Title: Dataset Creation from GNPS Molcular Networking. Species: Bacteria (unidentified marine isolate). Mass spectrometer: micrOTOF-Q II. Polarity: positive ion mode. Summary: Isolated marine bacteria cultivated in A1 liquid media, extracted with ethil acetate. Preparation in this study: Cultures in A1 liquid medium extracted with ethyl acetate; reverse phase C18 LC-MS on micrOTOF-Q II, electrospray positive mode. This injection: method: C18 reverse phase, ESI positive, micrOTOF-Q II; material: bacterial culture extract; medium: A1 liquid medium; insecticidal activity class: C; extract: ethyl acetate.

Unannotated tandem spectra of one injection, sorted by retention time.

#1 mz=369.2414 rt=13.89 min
ms2 = [(81.0721,212),(91.0453,569),(105.0930,212),(110.0933,315),(119.0810,333),(120.0394,327),(121.1028,224),(122.0638,224),(123.0433,236),(128.0667,248),(132.0889,587),(143.0762,303),(144.0946,333),(145.0998,224),(169.0757,212),(192.0835,200),(259.1334,248),(262.1238,236),(267.1332,278),(270.1033,248),(272.0868,327),(274.1422,587),(279.1312,248),(294.2237,242),(295.0892,248),(297.1588,200),(317.1984,248),(320.1540,254),(323.2560,315),(326.1143,303),(334.1209,375),(338.0631,999),(352.2332,381),(353.2438,321),(354.0995,454),(367.1926,266)]

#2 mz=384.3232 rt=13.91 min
ms2 = [(98.0932,122),(99.0955,9),(105.0656,5),(109.0964,5),(384.3253,999)]

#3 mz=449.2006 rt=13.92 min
ms2 = [(103.0576,459),(105.0694,549),(107.0781,401),(117.0686,344),(145.0403,328),(146.0570,385),(173.0865,360),(264.0756,336),(267.1054,663),(274.0806,328),(277.0512,426),(287.1187,344),(289.0989,459),(291.1344,442),(304.1092,336),(314.1245,368),(317.1565,418),(321.1301,393),(326.1218,336),(330.0461,368),(333.0859,336),(336.1296,409),(356.1183,434),(358.1113,516),(359.2076,336),(369.2278,336),(385.2947,352),(387.1303,516),(389.0981,426),(398.2549,393),(408.0601,401),(429.1788,393),(438.5069,352),(446.2599,377),(447.1610,762),(447.2744,999)]

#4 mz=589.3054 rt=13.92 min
ms2 = [(98.9677,50),(105.0628,52),(109.0769,49),(111.0267,51),(143.0730,50),(270.0862,48),(273.0959,89),(287.1305,56),(304.0918,52),(342.1127,71),(345.1297,48),(349.2082,54),(356.2555,47),(357.1008,52),(395.3155,50),(405.2396,49),(419.2516,50),(442.1173,69),(467.1380,47),(469.1414,48),(473.2178,128),(493.3014,54),(515.2772,59),(516.2797,71),(517.3220,75),(537.3561,62),(551.2814,98),(552.3199,58),(555.3242,78),(556.3367,50),(559.1896,57),(570.3159,112),(572.2117,60),(572.3463,54),(587.3366,320),(589.3085,999)]

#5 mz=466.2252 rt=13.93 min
ms2 = [(94.0524,341),(101.0567,316),(119.0903,361),(121.0382,387),(134.0973,367),(156.0724,483),(278.0739,296),(283.1292,284),(285.2307,329),(291.1385,515),(294.1212,296),(298.0971,483),(305.1074,477),(320.0839,316),(322.0160,296),(337.1942,341),(345.1629,296),(347.0684,341),(349.2037,567),(367.2194,419),(370.1389,341),(379.2387,670),(383.2321,335),(397.2422,509),(401.1795,329),(408.1405,361),(415.1498,432),(415.2421,367),(423.2720,477),(425.2566,387),(438.2734,322),(447.1159,303),(450.1700,406),(450.3167,470),(457.2781,367),(464.2314,999)]

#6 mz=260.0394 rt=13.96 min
ms2 = [(101.0319,64),(102.0489,85),(107.0823,28),(109.0858,66),(112.8847,24),(113.0395,180),(115.0622,169),(119.0746,57),(121.0357,63),(125.0643,75),(126.0365,151),(127.0555,107),(128.0536,151),(129.0378,252),(130.0592,42),(131.0539,171),(135.0877,92),(142.0705,90),(145.0152,351),(146.0252,97),(150.0033,103),(151.0199,99),(153.0554,53),(154.0618,151),(157.0025,101),(161.0067,70),(173.0819,70),(175.0486,72),(186.0396,79),(242.0141,156),(243.0394,72),(258.2383,75),(260.0359,999)]

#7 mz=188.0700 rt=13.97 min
ms2 = [(101.0319,69),(102.0424,371),(103.0446,293),(112.9884,60),(117.0565,999),(119.0494,197),(128.0591,179),(129.0556,151),(139.0349,119),(156.0753,101),(188.0688,170)]

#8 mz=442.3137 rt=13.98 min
ms2 = [(91.0545,77),(97.0656,94),(98.0912,76),(105.0678,142),(107.0854,186),(119.0821,84),(122.0972,72),(135.1085,114),(143.0874,79),(271.2096,103),(280.1097,79),(281.2035,80),(294.0925,73),(317.2305,71),(335.2330,137),(351.2304,339),(352.2388,275),(353.2467,839),(354.2480,166),(367.2151,68),(369.2384,999),(370.2438,235),(371.2518,704),(372.2483,91),(380.3294,112),(387.2539,761),(388.2639,382),(389.2704,831),(390.2622,331),(391.2665,70),(397.3277,81),(405.2687,117),(406.2580,107),(423.2666,66),(440.2991,302),(442.3196,473)]

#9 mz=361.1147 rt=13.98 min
ms2 = [(95.0425,103),(97.0255,105),(105.0635,127),(107.0871,88),(109.0693,105),(116.0624,118),(117.0826,118),(118.0726,91),(121.0761,157),(172.0773,103),(246.0928,88),(255.0928,211),(267.1373,88),(272.1695,93),(273.1507,103),(275.2418,91),(276.0534,100),(284.2376,108),(286.1402,100),(289.0898,105),(299.1174,108),(299.1946,108),(300.1534,95),(301.1013,132),(305.1927,110),(307.2282,120),(308.2393,113),(312.0844,120),(315.1011,91),(325.2651,108),(326.2094,127),(327.1791,132),(329.0927,338),(345.0691,100),(359.1678,218),(361.1181,999)]

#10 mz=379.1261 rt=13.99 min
ms2 = [(91.0508,140),(98.0909,119),(103.0515,283),(105.0578,286),(106.0996,158),(106.9995,119),(115.0678,372),(126.1324,125),(143.0722,347),(188.0725,171),(189.0617,113),(228.0914,131),(244.2834,131),(250.0275,161),(268.0850,134),(271.0954,116),(280.1074,125),(285.1280,137),(286.1221,591),(289.2802,119),(300.1031,134),(315.1169,271),(316.1118,353),(318.0516,137),(319.0763,165),(341.2840,113),(343.2751,131),(344.1838,210),(345.1908,177),(346.0664,119),(346.1794,134),(354.1151,152),(359.2028,314),(360.1470,165),(363.1459,155),(377.1839,999)]

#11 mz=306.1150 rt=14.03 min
ms2 = [(51.0435,29),(91.0468,66),(97.0096,73),(98.0051,171),(99.0305,81),(100.0261,48),(101.0129,68),(103.0428,63),(109.0578,136),(113.0243,52),(114.0335,48),(115.0533,87),(116.1428,40),(118.0598,55),(126.0383,999),(127.0464,74),(128.0250,58),(129.0554,68),(130.0696,61),(144.0457,139),(164.0780,63),(168.0848,53),(215.1951,42),(261.1530,48),(265.0919,56),(270.1383,65),(271.1915,77),(272.1260,61),(276.0771,44),(277.1484,65),(287.2158,74),(288.0773,69),(289.1263,52),(290.0614,95),(291.1411,52),(304.1119,50)]

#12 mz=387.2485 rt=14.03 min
ms2 = [(66.9151,33),(96.0485,28),(98.0918,190),(99.0473,32),(99.1007,51),(102.0404,31),(105.0506,46),(109.0721,36),(123.1098,28),(143.0886,34),(267.1751,29),(269.1345,32),(273.1654,39),(281.1951,28),(282.1241,30),(291.2019,42),(301.2104,30),(305.2417,34),(312.0750,34),(317.2057,109),(324.0655,29),(332.2194,31),(333.2220,70),(335.2241,34),(343.0448,29),(351.2338,376),(352.2295,89),(352.8730,32),(353.2526,98),(369.2453,84),(370.2507,41),(371.2582,69),(373.2155,29),(384.3240,73),(385.3277,999),(387.2441,52)]
